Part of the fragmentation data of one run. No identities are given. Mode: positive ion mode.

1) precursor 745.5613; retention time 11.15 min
# Strong [> 30 %]
195.004 / 633.443 / 635.459 / 743.569 / 745.571
# Medium [5–30 %]
196.001 / 223.211 / 521.301 / 522.321 / 547.457 / 617.499 / 686.469 / 701.445 / 743.604

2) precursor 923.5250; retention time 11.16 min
# Strong [> 30 %]
627.230 / 645.229 / 646.233
# Medium [5–30 %]
226.947 / 551.203 / 552.212 / 569.209 / 595.203 / 601.245 / 628.209 / 629.247 / 919.711 / 921.612 / 921.730

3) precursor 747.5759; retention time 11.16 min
# Strong [> 30 %]
745.558 / 747.577
# Medium [5–30 %]
111.114 / 365.314 / 521.317 / 523.324 / 550.491 / 612.516 / 633.438 / 634.437 / 635.456 / 636.454 / 699.440 / 745.500

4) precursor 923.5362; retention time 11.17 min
# Strong [> 30 %]
645.227 / 646.229
# Medium [5–30 %]
486.344 / 551.212 / 569.202 / 595.195 / 601.249 / 627.232 / 628.224 / 638.485 / 647.224 / 919.717 / 920.728 / 921.734

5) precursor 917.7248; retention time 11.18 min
# Strong [> 30 %]
97.104 / 121.100 / 170.092 / 173.091 / 223.099 / 261.178 / 319.231 / 637.471 / 699.449 / 747.569 / 913.684 / 914.685 / 915.669 / 916.199

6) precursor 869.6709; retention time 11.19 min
# Strong [> 30 %]
869.668
# Medium [5–30 %]
158.964 / 867.597 / 867.655
# Weak [≤ 5 %]
156.982 / 233.136 / 261.160 / 302.218 / 315.237 / 333.194 / 554.380 / 785.039 / 805.673 / 821.899

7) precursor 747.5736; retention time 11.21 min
# Strong [> 30 %]
745.555 / 747.564
# Medium [5–30 %]
176.991 / 195.002 / 409.171 / 493.012 / 521.311 / 633.424 / 634.438 / 635.453 / 636.445 / 744.463 / 744.586 / 745.483

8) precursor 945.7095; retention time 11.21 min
# Strong [> 30 %]
877.731 / 878.735
# Medium [5–30 %]
310.374 / 622.484 / 699.456 / 713.565 / 781.671 / 879.733 / 941.728 / 942.711 / 942.788 / 943.478 / 943.728 / 945.701

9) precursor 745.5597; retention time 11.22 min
# Strong [> 30 %]
633.428 / 634.441 / 745.559
# Medium [5–30 %]
142.951 / 195.001 / 229.919 / 281.040 / 489.322 / 522.315 / 549.479 / 577.743 / 635.438 / 702.483 / 743.563

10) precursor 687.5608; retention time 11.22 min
# Strong [> 30 %]
137.068 / 687.556
# Medium [5–30 %]
142.940 / 226.974 / 322.294 / 391.301 / 505.343 / 528.965 / 536.942 / 573.471 / 574.475 / 671.551 / 685.412 / 685.494

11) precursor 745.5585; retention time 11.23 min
# Strong [> 30 %]
195.002 / 745.557
# Medium [5–30 %]
351.232 / 381.117 / 472.450 / 550.513 / 551.491 / 633.446 / 636.441 / 702.454 / 703.513 / 709.556 / 743.512 / 743.598

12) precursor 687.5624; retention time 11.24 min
# Strong [> 30 %]
137.069 / 573.485 / 687.558
# Medium [5–30 %]
259.255 / 269.235 / 379.029 / 392.294 / 461.272 / 545.363 / 574.480 / 575.547 / 617.507 / 685.440 / 685.481

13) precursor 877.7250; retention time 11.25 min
# Strong [> 30 %]
877.713
# Medium [5–30 %]
123.079 / 124.109 / 133.099 / 198.974 / 228.980 / 241.999 / 301.239 / 433.183 / 575.494 / 577.518 / 597.407 / 621.474 / 839.620

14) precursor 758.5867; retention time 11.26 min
# Strong [> 30 %]
195.002 / 690.604 / 691.603
# Medium [5–30 %]
153.126 / 163.997 / 610.108 / 652.989 / 692.616 / 700.436 / 701.581 / 714.470 / 714.499 / 755.664 / 756.506

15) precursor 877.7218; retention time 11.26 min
# Strong [> 30 %]
877.723
# Medium [5–30 %]
116.927 / 148.070 / 149.099 / 226.952 / 252.933 / 374.976 / 501.019 / 575.514 / 621.504 / 672.562 / 806.484 / 839.352 / 875.692

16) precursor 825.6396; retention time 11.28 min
# Strong [> 30 %]
825.630
# Medium [5–30 %]
690.596 / 691.607 / 822.106
# Weak [≤ 5 %]
95.083 / 201.142 / 225.099 / 359.190 / 436.165 / 473.390 / 804.575 / 823.011 / 823.224 / 823.602

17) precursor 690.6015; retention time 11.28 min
# Strong [> 30 %]
687.561 / 688.564 / 690.608
# Medium [5–30 %]
137.067 / 138.078 / 143.084 / 201.029 / 373.285 / 377.292 / 395.325 / 509.364 / 573.490 / 624.602 / 645.600

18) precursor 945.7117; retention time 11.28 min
# Strong [> 30 %]
877.718 / 878.741
# Medium [5–30 %]
132.985 / 265.980 / 309.277 / 597.494 / 622.500 / 877.650 / 879.659 / 879.730 / 941.653 / 941.712 / 942.716 / 943.729

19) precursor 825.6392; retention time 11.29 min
# Strong [> 30 %]
825.633
# Medium [5–30 %]
690.584 / 691.587 / 823.472 / 823.587
# Weak [≤ 5 %]
109.101 / 517.330 / 565.646 / 607.318 / 688.841 / 726.040 / 758.549 / 822.235 / 823.216

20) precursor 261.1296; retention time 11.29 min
# Strong [> 30 %]
261.131
# Medium [5–30 %]
177.114 / 179.118 / 190.983 / 192.881 / 230.837 / 243.874 / 246.896

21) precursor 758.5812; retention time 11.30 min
# Strong [> 30 %]
195.000 / 690.592 / 691.596
# Medium [5–30 %]
196.008 / 218.170 / 290.957 / 305.167 / 403.359 / 500.257 / 591.486 / 621.603 / 691.551 / 712.028 / 714.471

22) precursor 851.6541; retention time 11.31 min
# Strong [> 30 %]
851.658
# Medium [5–30 %]
848.656
# Weak [≤ 5 %]
95.086 / 137.053 / 165.107 / 173.071 / 176.991 / 284.263 / 314.144 / 644.992 / 711.658 / 847.660 / 848.595 / 849.641

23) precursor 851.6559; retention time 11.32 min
# Strong [> 30 %]
851.656
# Weak [≤ 5 %]
238.233 / 283.263 / 301.134 / 308.131 / 309.274 / 471.032 / 574.528 / 611.460 / 667.475 / 713.574 / 847.673 / 848.642 / 849.639

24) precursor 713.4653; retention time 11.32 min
# Strong [> 30 %]
713.472
# Medium [5–30 %]
101.068 / 201.055 / 219.174 / 302.143 / 313.272 / 398.326 / 528.428 / 605.376 / 643.481 / 643.519 / 647.437 / 710.555 / 711.450

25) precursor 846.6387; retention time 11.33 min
# Strong [> 30 %]
283.256 / 846.649
# Medium [5–30 %]
227.042 / 309.277 / 352.276 / 426.198 / 475.311 / 562.332 / 705.474 / 710.562 / 721.601 / 779.476 / 844.617 / 845.044

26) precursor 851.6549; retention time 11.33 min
# Strong [> 30 %]
851.660
# Weak [≤ 5 %]
115.087 / 182.147 / 284.262 / 309.253 / 309.283 / 667.422 / 713.485 / 715.467 / 718.578 / 747.571 / 810.169 / 847.640 / 849.657

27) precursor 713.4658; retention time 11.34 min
# Strong [> 30 %]
713.463
# Medium [5–30 %]
117.078 / 207.029 / 643.529 / 710.565 / 711.469
# Weak [≤ 5 %]
177.129 / 194.973 / 251.276 / 361.040 / 450.252 / 612.465 / 670.629 / 681.465

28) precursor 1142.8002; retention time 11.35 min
# Strong [> 30 %]
1140.808 / 1142.786
# Medium [5–30 %]
318.027 / 382.121 / 396.183 / 420.328 / 460.195 / 505.389 / 707.550 / 821.594 / 825.654 / 836.509 / 859.540 / 1140.748

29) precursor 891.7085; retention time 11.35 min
# Strong [> 30 %]
198.956 / 205.126 / 217.090 / 226.950 / 267.971 / 283.267 / 309.282 / 319.223 / 585.484 / 613.476 / 887.577 / 889.662 / 891.695 / 891.722

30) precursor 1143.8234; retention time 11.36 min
# Strong [> 30 %]
197.975 / 211.141 / 289.113 / 326.876 / 327.050 / 329.247 / 649.152 / 790.527 / 811.679 / 848.863 / 903.739 / 904.752 / 941.627 / 1141.817

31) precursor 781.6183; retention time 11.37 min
# Strong [> 30 %]
195.002 / 781.619
# Medium [5–30 %]
120.967 / 146.980 / 229.072 / 589.519 / 603.559 / 618.556 / 626.527 / 643.528 / 713.472 / 765.520 / 779.563 / 779.637

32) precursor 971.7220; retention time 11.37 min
# Strong [> 30 %]
899.778 / 902.736 / 903.741 / 904.742 / 905.745
# Medium [5–30 %]
111.120 / 504.970 / 622.485 / 900.734 / 901.731 / 968.605 / 968.731 / 969.696 / 969.826

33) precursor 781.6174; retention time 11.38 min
# Strong [> 30 %]
781.615
# Medium [5–30 %]
195.001 / 589.521 / 603.533 / 643.523 / 713.464 / 779.506 / 779.564
# Weak [≤ 5 %]
115.094 / 176.995 / 184.059 / 221.069 / 617.550 / 625.535

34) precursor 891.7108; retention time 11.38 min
# Strong [> 30 %]
891.712
# Medium [5–30 %]
131.086 / 158.966 / 226.945 / 283.266 / 284.274 / 369.106 / 588.957 / 599.505 / 655.637 / 706.542 / 853.644 / 888.575 / 888.817

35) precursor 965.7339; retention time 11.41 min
# Strong [> 30 %]
963.712 / 965.725
# Medium [5–30 %]
208.980 / 294.126 / 623.499 / 635.376 / 719.623 / 734.634 / 877.742 / 899.794 / 901.704 / 903.816 / 961.677 / 962.675

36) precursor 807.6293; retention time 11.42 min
# Strong [> 30 %]
807.625
# Medium [5–30 %]
198.971 / 805.505
# Weak [≤ 5 %]
173.083 / 205.005 / 283.268 / 293.187 / 314.149 / 340.292 / 355.287 / 361.244 / 364.967 / 588.389 / 804.340

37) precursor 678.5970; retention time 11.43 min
# Strong [> 30 %]
678.588
# Medium [5–30 %]
115.088 / 116.067 / 137.068 / 147.106 / 162.104 / 237.237 / 238.104 / 314.027 / 352.233 / 600.164 / 609.550 / 658.548 / 675.553

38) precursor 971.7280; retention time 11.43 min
# Strong [> 30 %]
901.732 / 903.736 / 904.750
# Medium [5–30 %]
111.072 / 215.182 / 371.328 / 553.221 / 622.487 / 629.190 / 629.242 / 646.231 / 902.723 / 905.773 / 967.729

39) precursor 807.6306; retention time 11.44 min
# Strong [> 30 %]
807.632
# Weak [≤ 5 %]
116.144 / 164.013 / 179.069 / 198.975 / 237.114 / 337.304 / 362.340 / 438.975 / 456.445 / 482.242 / 502.250 / 566.352 / 805.498

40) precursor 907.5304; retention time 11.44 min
# Strong [> 30 %]
553.219 / 554.222 / 629.237 / 907.530
# Medium [5–30 %]
552.220 / 555.239 / 597.207 / 630.244 / 837.651 / 903.736 / 904.671 / 904.742 / 905.684 / 905.750

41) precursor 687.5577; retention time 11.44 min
# Strong [> 30 %]
687.557
# Medium [5–30 %]
137.067 / 323.136 / 391.275 / 392.286 / 411.370 / 547.558 / 549.376 / 563.333 / 587.571 / 617.501 / 647.535 / 684.451 / 685.545

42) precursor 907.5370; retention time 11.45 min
# Strong [> 30 %]
553.224 / 554.226
# Medium [5–30 %]
198.091 / 414.396 / 555.203 / 623.498 / 628.238 / 629.242 / 630.241 / 631.248 / 903.755 / 904.719 / 905.732 / 907.533

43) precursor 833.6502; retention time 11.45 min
# Strong [> 30 %]
833.647
# Medium [5–30 %]
613.626
# Weak [≤ 5 %]
242.021 / 290.181 / 310.293 / 370.322 / 425.252 / 648.564 / 678.627 / 699.453 / 700.430 / 795.423 / 818.596 / 828.845

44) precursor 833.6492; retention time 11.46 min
# Strong [> 30 %]
833.643
# Weak [≤ 5 %]
135.113 / 137.072 / 161.125 / 221.188 / 297.257 / 335.155 / 567.442 / 665.573 / 712.897 / 725.473 / 767.495 / 773.037 / 831.625

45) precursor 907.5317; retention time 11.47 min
# Strong [> 30 %]
553.223 / 554.225 / 629.234 / 904.737 / 905.752 / 907.544
# Medium [5–30 %]
217.104 / 555.235 / 597.214 / 598.229 / 623.501 / 630.240 / 903.745 / 904.148

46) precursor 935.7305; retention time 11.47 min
# Strong [> 30 %]
935.733
# Medium [5–30 %]
141.093 / 319.225 / 528.353 / 640.488 / 656.497 / 672.508 / 683.389 / 713.452 / 867.671 / 867.734 / 877.741 / 931.695 / 933.710

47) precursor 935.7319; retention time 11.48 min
# Strong [> 30 %]
933.727 / 935.736
# Medium [5–30 %]
173.078 / 319.228 / 334.212 / 344.015 / 637.476 / 637.517 / 655.406 / 756.580 / 801.521 / 931.695 / 931.737 / 932.726

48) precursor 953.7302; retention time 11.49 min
# Strong [> 30 %]
228.236 / 261.136 / 263.144 / 334.236 / 349.200 / 364.034 / 539.326 / 560.435 / 632.439 / 672.559 / 678.167 / 905.830 / 950.778 / 951.720

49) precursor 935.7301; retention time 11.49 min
# Strong [> 30 %]
933.723 / 935.733
# Medium [5–30 %]
148.068 / 244.213 / 320.230 / 503.258 / 564.498 / 637.485 / 638.482 / 640.522 / 653.489 / 655.510 / 713.474 / 932.726

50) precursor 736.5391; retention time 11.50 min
# Strong [> 30 %]
453.224 / 691.485 / 692.488
# Medium [5–30 %]
237.010 / 327.079 / 465.062 / 565.357 / 579.371 / 587.522 / 603.507 / 681.569 / 693.506 / 733.460 / 734.552

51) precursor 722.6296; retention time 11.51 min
# Strong [> 30 %]
722.627
# Medium [5–30 %]
182.116 / 391.345 / 555.357 / 581.371 / 587.557 / 588.555 / 604.535 / 719.500
# Weak [≤ 5 %]
340.287 / 404.969 / 507.454 / 549.489 / 685.467

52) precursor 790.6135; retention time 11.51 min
# Strong [> 30 %]
198.974 / 722.634 / 723.624
# Medium [5–30 %]
195.005 / 245.093 / 340.304 / 407.312 / 420.271 / 470.233 / 555.455 / 723.824 / 724.643 / 787.603 / 787.746

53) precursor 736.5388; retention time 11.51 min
# Strong [> 30 %]
440.196 / 453.208 / 565.343 / 691.494 / 692.475 / 734.668
# Medium [5–30 %]
300.793 / 327.071 / 566.355 / 594.367 / 667.578 / 693.493 / 698.983 / 734.613

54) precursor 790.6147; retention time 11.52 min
# Strong [> 30 %]
722.628 / 723.631
# Medium [5–30 %]
101.070 / 198.970 / 420.270 / 447.210 / 724.638 / 788.535
# Weak [≤ 5 %]
309.273 / 340.280 / 421.267 / 531.356 / 568.222 / 787.640

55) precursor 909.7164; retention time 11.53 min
# Strong [> 30 %]
909.709
# Medium [5–30 %]
210.147 / 217.114 / 254.978 / 319.227 / 500.399 / 507.005 / 553.243 / 613.481 / 653.497 / 722.639 / 905.750 / 907.539 / 907.695

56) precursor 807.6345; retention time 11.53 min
# Strong [> 30 %]
807.636
# Medium [5–30 %]
101.071 / 133.996 / 198.974 / 274.035 / 328.206 / 330.197 / 395.269 / 543.987 / 643.438 / 652.575 / 722.633 / 723.625 / 805.498

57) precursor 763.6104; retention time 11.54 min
# Strong [> 30 %]
763.609
# Medium [5–30 %]
761.600
# Weak [≤ 5 %]
164.005 / 165.008 / 189.165 / 249.113 / 363.354 / 501.250 / 705.497 / 723.511 / 726.483 / 729.588 / 759.595 / 760.625

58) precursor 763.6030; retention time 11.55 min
# Strong [> 30 %]
763.608
# Weak [≤ 5 %]
139.032 / 139.107 / 184.086 / 266.150 / 406.219 / 502.401 / 509.235 / 618.531 / 637.977 / 706.148 / 747.450 / 760.596 / 761.609

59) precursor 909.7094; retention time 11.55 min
# Strong [> 30 %]
909.721
# Medium [5–30 %]
119.085 / 145.105 / 217.104 / 319.227 / 613.501 / 614.485 / 654.477 / 713.455 / 809.513 / 906.728 / 907.669 / 907.720
# Weak [≤ 5 %]
215.098

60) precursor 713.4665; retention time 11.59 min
# Strong [> 30 %]
713.466
# Weak [≤ 5 %]
137.063 / 257.085 / 282.270 / 300.293 / 328.339 / 503.414 / 628.347 / 643.535 / 647.018 / 668.963 / 710.533 / 710.586 / 711.634

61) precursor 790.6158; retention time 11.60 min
# Strong [> 30 %]
722.639 / 723.642
# Medium [5–30 %]
420.271 / 724.643
# Weak [≤ 5 %]
101.065 / 198.980 / 324.288 / 340.283 / 380.279 / 402.254 / 421.276 / 722.480 / 723.542 / 725.650

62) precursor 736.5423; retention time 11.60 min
# Strong [> 30 %]
565.346 / 566.345 / 691.496 / 692.495 / 734.674
# Medium [5–30 %]
105.069 / 296.148 / 327.061 / 439.195 / 440.198 / 453.221 / 579.359 / 692.440 / 693.493

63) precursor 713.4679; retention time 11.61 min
# Strong [> 30 %]
713.471
# Weak [≤ 5 %]
147.100 / 252.279 / 282.276 / 397.154 / 516.457 / 613.357 / 623.462 / 647.422 / 692.482 / 697.110 / 710.535 / 711.462 / 711.611

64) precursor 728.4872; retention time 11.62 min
# Strong [> 30 %]
728.485
# Medium [5–30 %]
496.892 / 563.539 / 567.411 / 593.555 / 685.441 / 724.636 / 725.168 / 725.441 / 725.643 / 725.838 / 726.172 / 726.463 / 726.637

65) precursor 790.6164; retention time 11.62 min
# Strong [> 30 %]
722.621 / 723.623 / 790.622
# Medium [5–30 %]
198.975 / 420.271 / 724.631
# Weak [≤ 5 %]
101.068 / 216.980 / 362.254 / 421.280 / 704.621 / 727.487 / 788.528 / 788.602

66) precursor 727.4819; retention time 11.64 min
# Strong [> 30 %]
727.482
# Medium [5–30 %]
723.626 / 724.643 / 725.459
# Weak [≤ 5 %]
183.091 / 262.221 / 460.335 / 590.234 / 656.386 / 680.807 / 685.418 / 725.183 / 725.351 / 725.814

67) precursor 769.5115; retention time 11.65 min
# Strong [> 30 %]
195.002 / 727.484 / 728.490
# Medium [5–30 %]
120.968 / 176.983 / 196.010 / 441.269 / 575.511 / 577.509 / 587.318 / 598.479 / 704.631 / 705.641 / 729.506

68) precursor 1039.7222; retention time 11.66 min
# Strong [> 30 %]
901.723 / 902.727 / 903.741 / 904.745
# Medium [5–30 %]
134.057 / 321.090 / 599.518 / 602.186 / 623.503 / 905.724 / 905.767 / 906.766 / 971.790 / 1037.696

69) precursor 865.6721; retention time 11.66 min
# Strong [> 30 %]
151.143 / 158.961 / 191.135 / 217.180 / 231.017 / 254.927 / 583.238 / 645.514 / 713.451 / 713.492 / 727.482 / 728.473 / 730.596 / 863.681

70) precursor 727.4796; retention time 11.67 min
# Strong [> 30 %]
727.477
# Medium [5–30 %]
723.625 / 725.468
# Weak [≤ 5 %]
173.123 / 243.264 / 333.205 / 391.172 / 477.207 / 681.121 / 685.428 / 704.437 / 724.628 / 724.817 / 725.047

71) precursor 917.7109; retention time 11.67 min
# Strong [> 30 %]
915.698 / 917.707
# Medium [5–30 %]
115.085 / 117.068 / 125.083 / 149.097 / 165.012 / 228.074 / 229.145 / 279.239 / 317.210 / 638.468 / 913.684 / 914.520

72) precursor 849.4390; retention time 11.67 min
# Strong [> 30 %]
713.463 / 714.467
# Medium [5–30 %]
159.020 / 237.045 / 239.231 / 355.164 / 460.158 / 515.388 / 710.993 / 779.461 / 781.548 / 811.576 / 845.356 / 847.129

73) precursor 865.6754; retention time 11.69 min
# Strong [> 30 %]
727.500 / 728.497 / 865.673
# Medium [5–30 %]
133.970 / 163.097 / 173.081 / 175.035 / 407.335 / 606.185 / 731.609 / 825.596 / 826.593 / 861.478 / 862.524

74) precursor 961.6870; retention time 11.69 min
# Strong [> 30 %]
339.088 / 894.685 / 959.727 / 961.691
# Medium [5–30 %]
362.023 / 397.202 / 397.985 / 467.303 / 824.591 / 891.714 / 892.693 / 892.752 / 893.700 / 903.744

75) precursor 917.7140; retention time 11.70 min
# Strong [> 30 %]
158.968 / 915.709 / 917.722
# Medium [5–30 %]
215.031 / 317.206 / 337.267 / 339.280 / 622.467 / 656.533 / 780.606 / 853.736 / 913.705 / 914.565 / 915.626

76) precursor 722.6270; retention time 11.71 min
# Strong [> 30 %]
722.628
# Medium [5–30 %]
423.199 / 453.205 / 476.174 / 539.365 / 579.366 / 685.473 / 704.479 / 705.492 / 706.517 / 707.238 / 719.586 / 720.566 / 720.617

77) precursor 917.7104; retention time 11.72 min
# Strong [> 30 %]
915.680 / 917.708
# Medium [5–30 %]
217.106 / 317.213 / 423.235 / 519.277 / 595.464 / 628.010 / 637.463 / 713.467 / 714.456 / 913.638 / 913.692 / 914.666

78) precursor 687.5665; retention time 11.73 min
# Strong [> 30 %]
137.066 / 573.489 / 687.559
# Medium [5–30 %]
115.092 / 177.127 / 272.034 / 385.050 / 386.345 / 387.041 / 391.286 / 517.577 / 670.471 / 670.534 / 679.949

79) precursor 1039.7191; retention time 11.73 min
# Strong [> 30 %]
903.740 / 904.757
# Medium [5–30 %]
129.991 / 211.154 / 408.971 / 621.468 / 663.583 / 887.775 / 901.716 / 902.756 / 903.875 / 905.748 / 970.729 / 971.754

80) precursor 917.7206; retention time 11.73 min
# Strong [> 30 %]
915.713 / 917.727
# Medium [5–30 %]
95.085 / 157.013 / 158.964 / 226.945 / 266.109 / 297.159 / 601.529 / 636.468 / 727.479 / 729.533 / 913.671 / 914.527

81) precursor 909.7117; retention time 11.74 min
# Strong [> 30 %]
907.698 / 909.712
# Medium [5–30 %]
133.103 / 167.053 / 217.113 / 317.216 / 553.226 / 560.404 / 611.448 / 615.574 / 629.231 / 905.751 / 906.734 / 907.770

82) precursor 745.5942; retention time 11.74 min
# Strong [> 30 %]
745.591
# Medium [5–30 %]
195.004 / 222.223 / 283.148 / 319.206 / 351.212 / 386.282 / 461.327 / 463.192 / 504.411 / 677.534 / 743.613
# Weak [≤ 5 %]
195.223 / 321.234

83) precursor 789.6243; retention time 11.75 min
# Strong [> 30 %]
722.633 / 789.617
# Medium [5–30 %]
198.971 / 239.178 / 279.075 / 281.064 / 421.261 / 439.266 / 511.226 / 515.264 / 723.627 / 727.481 / 786.468 / 787.596

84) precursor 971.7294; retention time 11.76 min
# Strong [> 30 %]
903.746 / 904.721 / 904.773 / 904.803
# Medium [5–30 %]
623.492 / 803.593 / 901.670 / 901.750 / 902.748 / 903.603 / 904.653 / 905.700 / 905.757 / 968.746

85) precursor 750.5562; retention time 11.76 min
# Strong [> 30 %]
327.077 / 579.361 / 580.358 / 705.496 / 706.500 / 706.528 / 713.473 / 746.588
# Medium [5–30 %]
453.214 / 454.217 / 581.364 / 691.475 / 692.504 / 747.613

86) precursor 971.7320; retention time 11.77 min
# Strong [> 30 %]
903.741 / 904.753
# Medium [5–30 %]
621.468 / 622.496 / 623.506 / 624.524 / 901.728 / 902.736 / 905.754 / 968.722 / 968.787 / 969.722 / 969.783 / 971.735

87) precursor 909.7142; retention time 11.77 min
# Strong [> 30 %]
907.701 / 909.725
# Medium [5–30 %]
217.107 / 219.176 / 269.118 / 311.258 / 317.202 / 335.282 / 553.210 / 554.236 / 655.495 / 713.495 / 754.254 / 867.645

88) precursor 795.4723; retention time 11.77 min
# Strong [> 30 %]
198.975 / 727.483
# Medium [5–30 %]
192.000 / 195.001 / 195.101 / 225.049 / 543.338 / 625.507 / 663.557 / 725.047 / 728.393 / 728.496 / 729.490 / 793.468

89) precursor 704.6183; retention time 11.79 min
# Strong [> 30 %]
704.623
# Medium [5–30 %]
109.105 / 453.183 / 453.214 / 454.234 / 579.350 / 580.395
# Weak [≤ 5 %]
230.144 / 412.236 / 423.388 / 467.238 / 666.557 / 680.789 / 702.606

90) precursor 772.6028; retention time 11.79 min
# Strong [> 30 %]
195.003 / 704.615 / 705.621 / 727.467 / 728.487 / 729.478
# Medium [5–30 %]
176.990 / 384.318 / 447.204 / 587.324 / 706.621 / 730.485 / 769.519 / 770.549

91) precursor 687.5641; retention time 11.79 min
# Strong [> 30 %]
137.070 / 687.568
# Medium [5–30 %]
155.076 / 183.061 / 225.133 / 406.246 / 573.451 / 620.997 / 662.500 / 669.576 / 670.387 / 684.608 / 685.435 / 685.499

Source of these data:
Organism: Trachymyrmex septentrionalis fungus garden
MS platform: maXis
Extract: dichloromethane-methanol 2:1
Latitude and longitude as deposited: 32.88 N, 81.95 W
Method: reverse phase C18, ESI positive, maXis Q-TOF
Material: fungus garden
Data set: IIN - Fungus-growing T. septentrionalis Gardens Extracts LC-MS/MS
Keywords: Trachymyrmex septentrionalis, Fungus-growing ants
